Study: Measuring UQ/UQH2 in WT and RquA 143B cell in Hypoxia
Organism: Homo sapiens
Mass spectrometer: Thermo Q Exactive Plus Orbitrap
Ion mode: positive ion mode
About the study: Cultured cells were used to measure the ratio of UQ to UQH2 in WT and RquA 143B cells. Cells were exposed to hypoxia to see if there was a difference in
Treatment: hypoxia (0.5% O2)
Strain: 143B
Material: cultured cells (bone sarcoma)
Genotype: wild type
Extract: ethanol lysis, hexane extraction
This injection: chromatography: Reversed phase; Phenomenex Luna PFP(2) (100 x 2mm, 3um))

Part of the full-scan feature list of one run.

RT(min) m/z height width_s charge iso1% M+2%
2.65 761.213 3.6e4 1 - - -
2.65 773.067 4.0e4 4 - - -
2.66 647.457 9.8e4 1 - - -
2.66 672.540 4.3e4 6 - - -
2.66 850.663 4.7e4 2 - - -
2.66 845.534 4.0e4 4 - - -
2.66 731.564 1.2e5 3 - - -
2.66 866.660 4.7e4 5 - - -
2.67 611.538 5.4e4 11 - - -
2.67 850.536 4.7e4 3 - - -
2.67 731.573 1.1e5 4 - - -
2.67 780.056 4.4e4 5 - - -
2.67 826.642 4.0e4 2 - - -
2.67 678.516 7.0e4 6 1 43 -
2.67 889.561 4.6e4 4 - - -
2.67 761.820 4.0e4 2 - - -
2.67 765.549 5.3e4 1 - - -
2.68 630.631 9.0e4 3 - - -
2.68 887.552 6.2e4 8 - - -
2.68 826.661 3.8e4 4 - - -
2.68 801.652 1.1e5 1 - - -
2.68 851.674 4.5e4 7 - - -
2.69 781.569 1.1e5 3 - - -
2.69 831.565 4.0e4 6 - - -
2.69 791.606 9.9e4 3 - - -
2.69 746.881 3.7e4 1 - - -
2.69 886.525 6.2e4 12 - - -
2.69 786.902 6.1e4 3 - - -
2.69 801.052 3.7e4 2 - - -
2.70 731.568 1.1e5 3 - - -
2.70 630.619 9.4e4 2 - - -
2.70 616.633 8.5e4 3 - - -
2.70 843.724 3.7e4 19 - - -
2.70 604.538 5.0e4 7 - - -
2.70 706.333 5.5e4 1 - - -
2.70 863.649 4.2e4 2 - - -
2.71 802.648 1.0e5 2 - - -
2.71 844.531 7.6e4 10 - - -
2.71 864.646 4.7e4 1 - - -
2.71 848.648 6.6e4 6 - - -
2.71 761.875 6.1e4 17 - - -
2.71 860.493 7.9e4 10 - - -
2.71 726.544 3.7e4 7 1 62 -
2.71 886.515 5.0e4 2 - - -
2.71 888.544 4.3e4 4 - - -
2.71 793.074 3.9e4 1 - - -
2.71 761.039 4.6e4 66 - - -
2.72 850.677 6.0e4 3 - - -
2.72 850.533 4.2e4 1 - - -
2.73 647.456 9.4e4 1 1 40 -
2.73 889.563 4.2e4 2 - - -
2.73 826.650 3.9e4 2 - - -
2.73 630.632 6.9e4 3 - - -
2.73 859.597 5.3e4 10 - - -
2.73 864.662 7.8e4 2 - - -
2.73 882.611 4.6e4 2 - - -
2.74 864.652 6.4e4 1 - - -
2.75 611.530 5.1e4 2 - - -
2.75 802.659 8.2e4 1 - - -
2.75 630.619 5.2e4 3 - - -
2.76 904.593 5.5e4 1 - - -
2.76 803.638 4.6e4 4 - - -
2.76 761.214 4.0e4 2 - - -
2.76 714.459 4.1e4 1 - - -
2.76 866.664 5.0e4 4 - - -
2.77 678.527 6.3e4 1 - - -
2.77 793.071 4.1e4 2 - - -
2.77 801.677 1.3e5 3 - - -
2.77 818.596 8.6e4 13 - - -
2.77 678.508 6.9e4 1 - - -
2.77 791.600 9.5e4 3 - - -
2.77 863.649 5.0e4 3 - - -
2.77 826.651 3.9e4 1 - - -
2.78 717.563 4.7e4 9 - - -
2.78 611.540 4.0e4 2 - - -
2.78 848.674 7.0e4 2 - - -
2.78 889.554 4.3e4 1 - - -
2.78 664.452 5.0e4 4 - - -
2.78 604.530 3.6e4 1 - - -
2.79 856.577 4.6e4 9 - - -
2.79 760.874 1.3e5 30 - - -
2.79 731.574 1.1e5 5 - - -
2.79 850.682 6.8e4 4 - - -
2.79 863.650 5.0e4 3 - - -
2.79 863.663 4.3e4 2 - - -
2.79 765.573 4.2e4 1 - - -
2.80 876.555 6.3e4 7 - - -
2.80 793.063 4.7e4 2 - - -
2.80 826.659 3.7e4 2 - - -
2.80 850.535 4.8e4 5 - - -
2.80 791.605 9.1e4 1 - - -
2.80 835.637 7.8e4 1 - - -
2.80 849.655 3.8e4 1 - - -
2.80 678.521 8.4e4 2 - - -
2.80 850.665 4.9e4 6 - - -
2.81 766.044 3.7e4 4 - - -
2.81 631.622 3.6e4 1 - - -
2.81 640.637 4.6e4 3 - - -
2.81 701.562 1.4e5 19 - - -
2.81 724.527 6.4e4 15 - - -
2.81 760.216 5.5e4 23 - - -
2.82 780.055 5.3e4 11 1 70 -
2.82 794.064 3.6e4 1 - - -
2.82 791.580 9.3e4 1 - - -
2.82 786.297 6.9e4 1 - - -
2.82 866.659 5.5e4 7 - - -
2.82 859.602 5.3e4 4 - - -
2.82 726.542 3.8e4 11 - - -
2.82 851.677 3.8e4 7 - - -
2.82 802.646 1.1e5 1 - - -
2.82 889.562 4.7e4 3 - - -
2.82 844.536 7.2e4 1 - - -
2.82 678.523 6.9e4 2 - - -
2.83 835.655 9.0e4 2 - - -
2.83 616.635 7.1e4 2 - - -
2.83 664.535 4.6e4 5 - - -
2.83 630.631 7.3e4 2 - - -
2.83 647.456 6.8e4 1 - - -
2.83 844.532 8.1e4 2 1 57 -
2.84 848.674 8.1e4 2 - - -
2.84 865.637 5.3e4 6 - - -
2.84 679.536 4.1e4 2 - - -
2.84 849.662 4.4e4 2 - - -
2.84 850.541 4.0e4 2 - - -
2.84 864.657 1.1e5 12 - - -
2.84 714.544 3.7e4 2 - - -
2.85 863.648 5.5e4 2 - - -
2.85 860.492 7.0e4 7 - - -
2.85 819.601 5.8e4 14 - - -
2.85 828.681 3.6e4 1 - - -
2.85 731.570 1.1e5 5 - - -
2.85 818.718 4.8e4 24 - - -
2.85 760.812 6.8e4 4 - - -
2.85 827.691 5.0e4 27 - - -
2.85 793.067 3.9e4 2 - - -
2.85 888.550 3.6e4 3 - - -
2.86 611.537 5.0e4 4 - - -
2.86 601.521 1.1e5 0 - - -
2.86 647.458 1.1e5 1 - - -
2.86 633.637 1.0e5 0 1 32 -
2.86 680.481 8.5e4 0 - - -
2.86 604.538 5.1e4 7 - - -
2.86 793.063 4.3e4 2 - - -
2.86 655.566 4.2e4 8 - - -
2.86 852.652 3.7e4 3 - - -
2.86 849.659 4.1e4 3 - - -
2.87 791.579 1.0e5 2 - - -
2.87 630.632 9.0e4 1 - - -
2.87 678.531 6.8e4 2 - - -
2.87 791.596 9.6e4 2 - - -
2.87 678.523 7.2e4 1 - - -
2.87 760.061 3.8e4 2 - - -
2.87 706.795 7.3e4 55 - - -
2.87 794.068 3.8e4 3 - - -
2.87 826.651 4.8e4 1 - - -
2.88 831.567 4.4e4 6 - - -
2.88 845.535 4.3e4 7 - - -
2.88 839.646 8.7e4 40 - - -
2.88 848.675 7.2e4 1 - - -
2.88 829.557 6.6e4 11 - - -
2.88 706.746 4.2e4 4 - - -
2.88 772.073 3.7e4 4 - - -
2.89 630.632 9.4e4 2 - - -
2.90 887.555 5.7e4 10 - - -
2.90 741.555 5.4e4 24 - - -
2.90 819.597 4.4e4 1 - - -
2.91 760.358 1.5e5 17 1 43 -
2.91 802.651 1.1e5 5 - - -
2.91 786.368 8.4e4 1 - - -
2.91 786.300 7.0e4 1 - - -
2.91 908.621 4.5e4 6 - - -
2.91 861.513 4.6e4 16 - - -
2.91 731.579 9.5e4 2 - - -
2.91 819.602 5.8e4 24 - - -
2.91 714.539 5.1e4 8 1 42 -
2.91 765.570 5.0e4 3 - - -
2.91 846.639 3.9e4 3 - - -
2.91 854.562 8.2e4 18 - - -
2.92 600.608 5.2e4 11 1 48 -
2.92 850.537 3.9e4 1 - - -
2.92 791.571 1.1e5 2 - - -
2.92 859.601 5.8e4 8 - - -
2.92 886.526 5.0e4 10 - - -
2.92 863.662 4.1e4 3 - - -
2.92 781.053 3.7e4 1 - - -
2.92 731.572 1.1e5 4 - - -
2.92 844.534 6.2e4 1 - - -
2.92 888.549 4.7e4 4 - - -
2.92 710.551 3.7e4 26 - - -
2.92 706.335 9.0e4 5 - - -
2.92 786.299 7.3e4 2 - - -
2.92 732.286 4.8e4 3 - - -
2.92 734.300 3.7e4 1 - - -
2.93 826.666 5.0e4 2 - - -
2.93 906.602 4.3e4 4 - - -
2.93 860.491 6.9e4 2 - - -
2.93 866.667 4.1e4 6 - - -
2.93 677.553 7.1e4 17 - - -
2.93 851.675 3.6e4 8 - - -
2.93 664.457 6.0e4 1 - - -
2.93 849.663 4.0e4 2 - - -
2.94 706.282 8.5e4 48 - - -
2.94 844.542 5.6e4 2 - - -
2.94 871.551 4.0e4 6 - - -
2.94 679.541 3.7e4 4 - - -
2.94 761.480 1.1e5 1 - - -
2.94 848.671 6.9e4 4 - - -
2.94 850.681 5.7e4 3 - - -
2.94 863.650 5.4e4 3 - - -
2.94 734.301 3.8e4 1 - - -
2.95 844.531 5.9e4 3 - - -
2.95 707.443 5.1e4 1 - - -
2.95 835.656 7.5e4 1 - - -
2.95 860.513 5.3e4 0 - - -
2.95 826.652 3.6e4 3 - - -
2.96 802.654 9.7e4 4 - - -
2.96 681.486 4.5e4 2 - - -
2.96 850.665 4.8e4 1 - - -
2.96 860.495 4.7e4 1 - - -
2.96 680.479 8.7e4 2 - - -
2.97 835.644 6.3e4 1 - - -
2.97 791.573 9.0e4 1 - - -
2.97 791.589 9.7e4 2 - - -
2.97 765.551 4.2e4 1 - - -
2.97 889.567 3.9e4 1 - - -
2.98 801.660 1.2e5 1 - - -
2.98 848.653 5.8e4 1 - - -
2.98 761.359 4.5e4 3 - - -
2.98 846.624 3.7e4 2 - - -
2.98 631.619 4.3e4 2 - - -
2.98 794.064 3.6e4 2 - - -
2.99 801.675 1.2e5 3 - - -
2.99 835.656 6.8e4 1 - - -
2.99 765.569 3.8e4 2 - - -
3.00 631.632 5.9e4 1 - - -
3.00 760.810 7.6e4 19 - - -
3.00 860.495 6.3e4 2 - - -
3.01 791.575 1.1e5 3 - - -
3.01 761.874 4.6e4 15 - - -
3.01 906.601 4.1e4 5 - - -
3.01 849.657 3.8e4 7 - - -
3.01 846.624 4.1e4 2 - - -
3.02 866.657 3.7e4 1 - - -
3.02 604.536 5.6e4 18 - - -
3.02 870.551 4.2e4 3 - - -
3.03 615.628 1.4e5 3 - - -
3.03 835.643 7.1e4 3 - - -
3.03 860.510 4.5e4 2 - - -
3.03 706.745 4.4e4 14 - - -
3.04 731.576 8.7e4 3 - - -
3.04 844.539 5.9e4 4 - - -
3.04 611.538 3.6e4 6 - - -
3.04 863.639 3.8e4 1 - - -
3.04 780.054 3.7e4 5 - - -
3.04 731.569 8.1e4 2 - - -
3.05 604.523 6.5e4 2 - - -
3.05 860.499 5.2e4 2 - - -
3.05 802.647 9.3e4 4 - - -
3.06 606.547 9.3e4 58 - - -
3.06 664.456 5.1e4 1 - - -
3.06 777.658 4.1e4 4 - - -
3.06 863.638 4.2e4 0 - - -
3.07 818.720 4.0e4 6 - - -
3.07 645.546 4.1e4 8 - - -
3.07 850.671 6.3e4 4 1 47 -
3.07 850.663 4.8e4 1 - - -
3.07 829.694 3.7e4 2 - - -
3.08 802.653 8.5e4 1 - - -
3.08 760.356 6.9e4 4 - - -
3.08 828.532 6.1e4 5 - - -
3.08 713.627 4.4e4 1 - - -
3.08 851.669 3.6e4 1 - - -
3.09 801.678 1.3e5 10 - - -
3.10 732.825 4.5e4 7 - - -
3.10 805.551 1.3e5 48 - - -
3.10 849.653 3.6e4 8 - - -
3.10 731.578 9.5e4 8 - - -
3.10 828.676 3.9e4 1 - - -
3.11 714.675 8.7e4 3 - - -
3.11 887.557 4.5e4 2 - - -
3.12 679.544 4.0e4 6 - - -
3.12 829.555 3.6e4 4 - - -
3.12 715.680 4.3e4 4 - - -
3.12 777.655 3.9e4 2 - - -
3.12 604.607 5.6e4 7 - - -
3.13 848.669 7.7e4 11 - - -
3.13 713.627 4.4e4 2 - - -
3.13 826.645 4.8e4 4 - - -
3.13 765.589 3.8e4 1 - - -
3.13 866.663 4.5e4 6 - - -
3.14 633.640 9.6e4 12 - - -
3.14 835.648 7.1e4 1 - - -
3.14 850.663 6.0e4 4 1 69 -
3.14 786.901 5.6e4 15 - - -
3.14 803.637 5.1e4 15 - - -
3.14 860.509 4.6e4 6 - - -
3.14 818.720 3.8e4 2 - - -
3.14 628.534 4.5e4 5 - - -
3.14 908.619 3.6e4 6 - - -
3.14 802.644 1.1e5 5 - - -
3.14 613.622 6.9e4 1 - - -
3.14 859.599 5.7e4 31 - - -
3.14 827.690 5.1e4 4 - - -
3.15 831.569 5.5e4 15 - - -
3.15 863.641 3.6e4 1 - - -
3.15 848.647 5.3e4 3 - - -
3.15 828.552 5.0e4 1 - - -
3.17 760.215 4.0e4 1 - - -
3.17 888.549 3.7e4 1 - - -
3.17 835.650 9.0e4 2 - - -
3.17 655.566 4.7e4 17 - - -
3.17 828.533 6.5e4 2 - - -
3.17 908.620 3.7e4 3 - - -
3.18 613.626 6.2e4 2 - - -
3.19 760.356 7.2e4 1 - - -
3.19 601.519 6.2e4 13 - - -
3.19 848.667 6.1e4 1 - - -
3.19 826.654 4.0e4 1 - - -
3.20 664.447 1.3e5 2 - - -
3.20 850.677 6.0e4 6 - - -
3.21 849.665 4.7e4 2 - - -
3.21 844.537 6.5e4 4 - - -
3.21 863.647 4.5e4 5 - - -
3.21 889.541 3.8e4 1 - - -
3.22 760.356 6.6e4 2 - - -
3.22 854.559 6.5e4 8 - - -
3.22 737.576 8.6e4 14 - - -
3.22 860.495 6.4e4 4 - - -
3.22 774.038 3.8e4 3 - - -
3.23 828.549 5.5e4 3 1 65 -
3.23 717.571 7.5e4 4 - - -
3.23 738.537 3.7e4 8 - - -
3.23 888.552 3.6e4 2 - - -
3.24 664.453 1.3e5 1 - - -
3.24 647.456 8.8e4 1 - - -
3.24 631.624 8.3e4 1 - - -
3.24 780.054 4.1e4 8 - - -
3.25 765.547 4.6e4 1 - - -
3.25 866.661 4.1e4 2 - - -
3.25 724.525 3.7e4 17 - - -
3.25 842.724 8.6e4 29 - - -
3.25 848.648 6.4e4 5 - - -
3.26 760.356 7.0e4 2 - - -
3.26 761.301 5.2e4 4 - - -
3.26 850.534 4.0e4 12 - - -
3.26 851.670 3.7e4 3 - - -
3.26 883.607 3.9e4 6 - - -
3.27 786.901 5.6e4 5 - - -
3.27 761.874 4.7e4 15 - - -
3.27 861.505 4.2e4 1 - - -
3.27 793.072 4.6e4 7 - - -
3.27 772.074 4.4e4 3 - - -
3.27 761.037 3.9e4 15 - - -
3.27 706.746 3.8e4 3 - - -
3.27 766.046 3.8e4 5 - - -
3.27 906.600 3.6e4 4 - - -
3.27 791.575 1.5e5 5 - - -
3.27 821.620 1.4e5 2 - - -
3.28 765.597 4.8e4 1 - - -
3.28 780.052 4.4e4 5 - - -
3.28 723.598 5.7e4 29 - - -
3.28 861.518 4.1e4 1 - - -
3.28 865.618 3.7e4 1 - - -
3.28 848.673 6.6e4 1 - - -
3.28 731.580 1.0e5 7 - - -
3.29 781.053 3.6e4 2 - - -
3.29 844.535 7.0e4 6 - - -
3.29 779.055 4.1e4 1 - - -
3.29 839.642 7.7e4 2 - - -
3.29 630.618 5.0e4 1 - - -
3.29 802.068 3.9e4 2 - - -
3.29 848.646 6.0e4 2 - - -
3.30 760.874 1.0e5 6 - - -
3.30 835.647 7.9e4 1 - - -
3.30 860.512 4.8e4 4 - - -
3.30 765.554 4.2e4 2 - - -
3.30 731.574 8.5e4 1 - - -
3.30 628.535 3.8e4 18 - - -
3.30 846.621 3.9e4 2 - - -
3.30 796.071 3.8e4 5 - - -
3.30 828.552 5.1e4 1 - - -
3.30 826.651 4.6e4 4 - - -
3.30 888.536 4.0e4 1 - - -
3.30 717.564 6.9e4 7 - - -
3.30 684.203 4.7e4 16 - - -
3.30 725.529 3.6e4 6 - - -
3.31 601.520 5.2e4 1 - - -
3.31 664.445 1.2e5 1 - - -
3.31 647.456 8.7e4 1 - - -
3.32 777.561 9.8e4 2 - - -
3.32 889.562 3.7e4 4 - - -
3.32 850.681 6.7e4 3 - - -
3.32 887.554 6.0e4 4 - - -
3.32 664.457 5.3e4 1 - - -
3.32 863.642 4.6e4 2 - - -
3.32 604.537 4.5e4 5 - - -
3.32 777.657 4.2e4 4 - - -
3.32 828.677 4.0e4 4 - - -
3.32 607.558 3.9e4 2 - - -
3.32 731.582 8.7e4 2 - - -
